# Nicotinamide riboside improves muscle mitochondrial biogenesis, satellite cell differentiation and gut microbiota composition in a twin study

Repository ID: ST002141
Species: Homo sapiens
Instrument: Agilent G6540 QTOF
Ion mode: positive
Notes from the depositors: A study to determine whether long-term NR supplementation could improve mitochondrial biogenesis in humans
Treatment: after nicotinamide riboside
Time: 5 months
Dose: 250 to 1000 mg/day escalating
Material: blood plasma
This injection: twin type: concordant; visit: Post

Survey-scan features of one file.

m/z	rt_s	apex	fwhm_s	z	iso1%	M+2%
422.348	191	5.3e2	4	-	-	-
349.295	191	4.1e2	4	-	-	-
144.102	192	1.5e3	6	-	-	-
212.142	192	9.0e2	7	-	-	-
237.232	192	6.9e2	20	-	-	-
239.149	192	6.6e2	9	-	-	-
195.147	192	4.7e2	4	-	-	-
365.345	192	4.4e2	8	-	-	-
289.293	192	4.1e2	6	-	-	-
352.322	192	4.0e2	5	-	-	-
242.224	192	3.9e2	6	-	-	-
334.306	192	3.9e2	4	-	-	-
469.393	192	6.8e2	22	-	-	-
665.460	192	3.8e2	4	-	-	-
158.067	193	6.3e2	5	-	-	-
210.160	193	5.5e2	7	-	-	-
290.285	193	4.4e2	5	-	-	-
337.316	193	4.1e2	5	-	-	-
111.092	193	4.0e2	7	-	-	-
243.134	194	6.4e2	21	-	-	-
162.128	194	5.9e2	4	-	-	-
309.298	194	3.8e2	7	-	-	-
347.317	194	5.7e2	22	-	-	-
378.329	194	5.4e2	5	-	-	-
282.277	194	3.9e2	4	-	-	-
190.912	195	1.2e3	3	-	-	-
60.081	195	5.3e2	4	-	-	-
758.566	195	4.9e2	5	-	-	-
410.348	195	4.4e2	12	-	-	-
281.090	195	5.9e2	4	-	-	-
702.412	195	5.4e2	4	-	-	-
266.153	196	8.1e2	6	-	-	-
778.639	196	7.4e2	2	-	-	-
422.303	196	7.1e2	6	-	-	-
208.170	196	4.6e2	4	-	-	-
189.052	197	1.2e3	3	-	-	-
575.488	197	7.5e2	6	1	51	-
603.523	197	4.5e2	9	-	-	-
429.241	197	4.5e2	4	-	-	-
132.102	197	1.9e3	9	-	-	-
156.042	197	1.7e3	9	-	-	-
183.005	197	1.0e3	3	-	-	-
466.291	197	7.4e2	7	-	-	-
376.294	197	6.8e2	5	-	-	-
630.687	197	5.8e2	7	-	-	-
1472.293	197	4.4e2	6	-	-	-
1130.454	198	2.0e3	7	1	62	-
1214.414	198	1.9e3	6	-	-	-
1298.378	198	1.4e3	7	1	63	-
966.530	198	1.1e3	7	-	-	-
401.264	198	1.1e3	9	-	-	-
920.553	198	5.1e2	5	-	-	-
1132.954	198	4.5e2	4	-	-	-
1256.393	198	4.4e2	4	-	-	-
1427.818	198	4.1e2	3	-	-	-
628.688	198	2.1e3	7	-	-	-
1468.295	198	1.7e3	7	1	62	-
1386.335	198	1.3e3	6	1	40	-
1552.257	198	1.3e3	6	1	55	67
233.078	198	8.2e2	8	-	-	-
1091.470	198	7.7e2	6	1	43	-
1550.261	198	7.1e2	6	1	61	-
1175.432	198	6.3e2	6	1	64	-
1259.385	198	5.5e2	4	1	88	-
923.546	198	4.6e2	4	-	-	-
1304.375	198	4.0e2	6	-	-	-
1300.374	199	2.1e3	6	-	-	-
459.307	199	2.0e3	8	1	26	-
1302.376	199	1.2e3	6	-	-	-
445.293	199	1.1e3	5	1	37	-
714.646	199	8.5e2	7	-	-	-
577.368	199	6.9e2	7	-	-	-
1090.474	199	6.1e2	6	-	-	-
1342.354	199	5.6e2	5	-	-	-
1510.279	199	5.4e2	6	1	110	-
795.614	199	4.8e2	6	-	-	-
430.296	199	4.6e2	7	-	-	-
605.397	199	4.4e2	9	-	-	-
460.767	200	2.1e3	8	-	-	-
591.386	200	1.2e3	7	-	-	-
1134.454	200	1.1e3	7	1	27	-
1466.297	200	1.0e3	6	1	65	-
882.574	200	9.3e2	5	-	-	-
517.348	200	8.8e2	9	-	-	-
1005.513	200	8.4e2	6	1	98	83
533.343	200	7.5e2	9	-	-	-
1425.318	200	6.0e2	5	1	113	-
711.660	200	5.6e2	6	-	-	-
621.393	200	5.5e2	8	-	-	-
1004.517	200	4.8e2	6	-	-	-
210.882	200	4.5e2	3	-	-	-
1428.316	200	4.3e2	5	-	-	-
53.620	200	4.0e2	4	-	-	-
547.358	200	1.5e3	7	-	-	-
376.805	200	1.4e3	4	-	-	-
1215.412	200	1.0e3	6	-	-	-
1257.392	200	8.3e2	6	1	62	-
635.406	200	6.6e2	7	-	-	-
1384.336	201	1.7e3	7	1	46	-
503.332	201	1.6e3	8	-	-	-
371.255	201	1.6e3	9	-	-	-
1382.339	201	1.1e3	6	1	84	-
489.316	201	8.4e2	9	-	-	-
798.607	201	7.8e2	7	-	-	-
1301.380	201	7.6e2	6	-	-	-
1343.349	201	5.4e2	6	1	57	45
1388.340	201	5.0e2	2	-	-	-
1509.278	201	4.6e2	5	-	-	-
1596.243	201	4.0e2	5	-	-	-
429.295	202	1.4e3	9	-	-	-
1470.297	202	1.2e3	6	1	28	-
882.566	202	1.1e3	6	-	-	-
963.534	202	1.1e3	7	-	-	-
546.724	202	1.0e3	6	-	-	-
1218.412	202	9.8e2	7	-	-	-
921.552	202	8.2e2	6	-	-	-
1173.429	202	7.3e2	6	1	98	-
294.843	202	6.1e2	5	-	-	-
1341.350	202	5.8e2	5	-	-	-
1512.276	202	5.6e2	5	-	-	-
462.764	202	5.4e2	7	-	-	-
605.403	202	5.1e2	4	-	-	-
881.576	202	4.8e2	6	-	-	-
1425.815	202	4.3e2	6	2	157	-
207.888	202	6.1e2	5	-	-	-
445.290	203	1.2e3	7	-	-	-
473.322	203	1.1e3	8	-	-	-
385.270	203	1.0e3	9	-	-	-
561.374	203	5.9e2	8	-	-	-
504.337	203	5.8e2	8	-	-	-
277.103	203	3.7e2	5	-	-	-
372.258	203	5.9e2	5	-	-	-
357.239	203	5.8e2	6	-	-	-
203.064	204	4.6e2	10	-	-	-
322.286	204	4.6e2	4	-	-	-
290.285	204	4.1e2	6	-	-	-
882.498	205	1.5e3	2	-	-	-
198.127	205	1.3e3	5	-	-	-
901.429	205	1.2e3	4	-	-	-
284.293	205	1.1e3	6	-	-	-
884.495	205	1.0e3	2	-	-	-
945.286	205	8.5e2	4	-	-	-
943.287	205	8.0e2	4	-	-	-
949.280	205	6.1e2	4	-	-	-
928.346	205	5.5e2	3	-	-	-
970.209	205	5.3e2	4	-	-	-
968.212	205	5.1e2	4	-	-	-
926.357	205	4.8e2	4	-	-	-
886.492	205	4.6e2	2	-	-	-
195.184	205	4.4e2	6	-	-	-
131.161	205	4.1e2	4	-	-	-
897.438	205	3.8e2	4	-	-	-
195.146	205	3.7e2	2	-	-	-
1006.076	205	2.0e3	4	-	-	-
1010.073	205	2.0e3	3	-	-	-
861.569	205	1.8e3	2	-	-	-
838.644	205	1.7e3	2	-	-	-
484.556	205	1.5e3	7	-	-	-
408.368	205	1.5e3	6	1	24	-
116.891	205	1.4e3	4	-	-	-
836.645	205	1.2e3	2	-	-	-
880.503	205	1.1e3	3	-	-	-
784.281	205	1.1e3	3	-	-	-
842.638	205	1.1e3	2	-	-	-
857.576	205	9.1e2	3	-	-	-
987.145	205	9.1e2	4	-	-	-
924.358	205	9.0e2	4	-	-	-
878.501	205	8.9e2	3	-	-	-
903.432	205	8.8e2	6	-	-	-
985.149	205	8.4e2	4	-	-	-
794.786	205	8.0e2	2	-	-	-
227.172	205	7.6e2	11	-	-	-
706.352	205	7.6e2	4	-	-	-
798.783	205	7.1e2	2	-	-	-
922.359	205	7.1e2	6	-	-	-
638.414	205	6.9e2	4	-	-	-
786.276	205	6.8e2	4	-	-	-
962.225	205	6.4e2	4	-	-	-
1229.869	205	6.3e2	3	-	-	-
863.574	205	6.2e2	4	-	-	-
905.427	205	6.0e2	4	-	-	-
239.148	205	6.0e2	10	-	-	-
129.102	205	5.5e2	7	-	-	-
497.341	205	4.5e2	5	-	-	-
630.426	205	4.1e2	2	-	-	-
334.694	206	2.2e3	5	-	-	-
1004.082	206	1.5e3	3	-	-	-
708.351	206	1.3e3	4	-	-	-
412.620	206	1.3e3	15	-	-	-
1012.071	206	1.2e3	4	-	-	-
558.487	206	1.1e3	6	-	-	-
482.559	206	1.0e3	4	-	-	-
55.989	206	1.0e3	4	-	-	-
166.086	206	8.4e2	4	-	-	-
712.342	206	8.0e2	4	-	-	-
947.281	206	7.0e2	4	-	-	-
782.288	206	6.9e2	2	1	67	-
989.147	206	6.6e2	4	-	-	-
266.752	206	6.3e2	4	-	-	-
564.480	206	5.3e2	9	-	-	-
